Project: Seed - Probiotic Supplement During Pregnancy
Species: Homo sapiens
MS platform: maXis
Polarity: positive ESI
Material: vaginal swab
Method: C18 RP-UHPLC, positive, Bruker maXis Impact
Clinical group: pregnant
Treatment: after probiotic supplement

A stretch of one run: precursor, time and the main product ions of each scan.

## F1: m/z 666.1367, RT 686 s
664.4717 <74.2>
663.4576 <100.0>
662.8075 <61.6>
621.4243 <89.9>
583.3873 <60.4>
554.3759 <67.3>
525.8468 <62.3>
447.3069 <69.2>
438.2839 <83.0>
389.2507 <85.5>
313.6994 <57.2>
313.2015 <64.2>
226.9509 <69.8>
216.9258 <67.3>
157.1043 <56.6>

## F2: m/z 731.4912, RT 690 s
689.4536 <7.4>
688.4450 <18.5>
687.4429 <100.0>
686.4417 <27.5>
668.1215 <5.8>
667.7820 <5.7>
667.4534 <5.4>
607.3828 <4.7>
551.3126 <6.5>
495.2714 <5.7>
226.9510 <9.7>
216.9234 <4.9>
158.9607 <6.1>
129.9874 <4.7>
117.9595 <5.0>
80.9494 <5.0>
69.0471 <8.2>

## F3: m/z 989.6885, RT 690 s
989.6927 <100.0>
667.4795 <5.9>
216.9257 <8.7>

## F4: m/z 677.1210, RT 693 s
677.1194 <100.0>
661.7839 <9.2>
365.1364 <17.4>
337.1023 <7.2>
226.9507 <8.4>
216.9193 <5.6>
158.9651 <10.4>

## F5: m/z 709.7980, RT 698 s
708.1697 <17.5>
707.5208 <5.6>
707.1665 <18.2>
706.8202 <5.4>
688.1459 <11.6>
687.8052 <24.2>
687.6472 <5.2>
687.4690 <45.8>
687.1349 <100.0>
686.8028 <92.4>
686.4637 <9.9>
226.9505 <12.0>
216.9232 <8.9>
158.9630 <5.6>
90.9770 <9.7>

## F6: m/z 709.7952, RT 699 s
708.1741 <12.9>
707.4781 <4.2>
707.1683 <16.0>
688.8185 <5.4>
688.4835 <7.9>
688.1351 <10.5>
687.8002 <21.6>
687.4686 <49.0>
687.1342 <100.0>
686.7990 <70.3>
686.4689 <5.3>
681.8004 <4.4>
365.1448 <7.7>
265.9629 <5.8>
226.9509 <6.6>
158.9641 <5.2>
129.9883 <11.0>

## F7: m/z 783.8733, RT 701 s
783.8723 <100.0>
782.1880 <11.6>
781.1688 <10.0>
764.5162 <5.8>
764.1946 <5.2>
687.4650 <6.1>
687.1337 <8.2>
686.8049 <6.0>
226.9554 <18.2>
200.9534 <6.9>
158.9615 <6.6>
135.0027 <5.4>
129.9882 <5.2>

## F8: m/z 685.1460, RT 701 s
682.2889 <34.2>
682.2087 <39.6>
682.1108 <64.0>
649.6434 <35.6>
525.8505 <49.6>
496.3304 <49.6>
467.2949 <36.9>
447.2846 <50.9>
409.7662 <34.2>
226.9523 <100.0>
216.9223 <48.2>
206.1430 <34.7>
186.1245 <40.1>
158.9659 <53.6>
90.9788 <52.2>

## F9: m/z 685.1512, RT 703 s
682.5063 <38.5>
679.8466 <58.2>
679.4624 <44.6>
505.3451 <38.0>
496.3336 <43.2>
467.8104 <64.8>
448.2948 <38.0>
447.3000 <62.0>
409.7703 <39.0>
409.2621 <41.3>
381.2465 <42.2>
352.2275 <39.4>
265.9629 <35.7>
243.9431 <48.3>
226.9534 <100.0>
216.9225 <37.1>
200.9526 <44.6>
186.1228 <52.6>

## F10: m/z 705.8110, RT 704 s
705.8089 <24.7>
688.1343 <11.5>
687.8008 <22.2>
687.4719 <38.4>
687.1362 <85.5>
686.8000 <100.0>
365.1384 <5.7>
226.9519 <14.8>
216.9240 <8.3>
158.9632 <5.6>

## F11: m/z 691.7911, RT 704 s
691.7929 <35.6>
689.1362 <15.1>
688.8116 <36.7>
688.4738 <65.6>
688.1389 <100.0>
687.8064 <28.9>
687.4622 <12.0>
687.1329 <9.5>
226.9484 <16.1>
216.9222 <9.5>
158.9641 <14.8>
135.0031 <6.8>

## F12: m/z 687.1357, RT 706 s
687.1359 <100.0>
685.4363 <0.9>

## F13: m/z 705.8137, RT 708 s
705.8111 <54.7>
688.4804 <4.0>
688.1375 <10.7>
687.8032 <22.4>
687.4697 <45.2>
687.1377 <100.0>
686.8008 <94.7>
226.9500 <16.6>
158.9647 <8.0>
129.9869 <5.1>

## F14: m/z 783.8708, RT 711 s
783.8710 <100.0>
782.1855 <6.4>
781.1934 <5.4>
687.1237 <3.0>
686.7962 <2.7>
226.9470 <4.1>
216.9207 <3.3>

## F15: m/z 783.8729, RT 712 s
783.8732 <100.0>
782.1921 <2.6>
730.1488 <1.9>
687.4614 <2.3>
687.1369 <3.4>
686.7936 <2.3>
612.3961 <1.9>
265.9601 <2.4>
226.9515 <10.1>
158.9672 <5.6>
90.9771 <4.1>
64.9788 <2.5>

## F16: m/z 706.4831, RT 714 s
706.4827 <100.0>
688.4756 <2.0>
688.1432 <2.0>
687.8010 <9.1>
687.4705 <12.7>
687.1356 <23.6>
686.8007 <31.8>
365.1365 <3.0>
265.9638 <1.7>
226.9526 <7.9>
200.9527 <2.8>
158.9655 <4.7>
140.9705 <1.6>
129.9909 <3.7>
90.9759 <3.0>

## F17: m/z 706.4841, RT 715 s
706.4829 <100.0>
688.1546 <1.2>
687.8069 <3.6>
687.4667 <3.8>
687.1361 <10.3>
686.7999 <10.3>
409.2669 <1.2>
365.1316 <1.0>
226.9501 <2.4>
216.9222 <2.3>
200.9559 <1.5>
197.9724 <1.3>
158.9643 <2.1>
90.9771 <1.7>

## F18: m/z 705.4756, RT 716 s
705.4750 <100.0>
687.8052 <6.9>
687.4678 <11.3>
687.1365 <22.2>
686.7989 <29.4>
380.2523 <4.5>
265.9626 <7.7>
226.9530 <9.5>
216.9241 <3.9>
158.9660 <4.9>
129.9881 <3.8>

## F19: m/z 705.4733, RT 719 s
705.4794 <100.0>
687.4748 <7.0>
687.1305 <28.5>
686.7924 <12.6>
554.3610 <7.4>
496.3324 <8.5>
365.1358 <8.7>
265.9650 <8.0>
226.9523 <33.0>
216.9234 <23.3>
158.9638 <14.5>
140.0676 <7.5>

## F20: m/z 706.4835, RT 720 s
706.4836 <100.0>
687.8001 <0.6>
687.4737 <0.8>
687.1389 <1.1>
686.7934 <1.5>
679.4620 <0.5>
226.9527 <1.7>
216.9206 <1.2>
200.9528 <0.5>
80.9499 <0.6>

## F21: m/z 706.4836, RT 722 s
706.4833 <100.0>
686.7958 <0.7>
583.3959 <0.5>
226.9530 <0.8>
216.9220 <1.4>
158.9637 <0.5>
90.9770 <0.5>
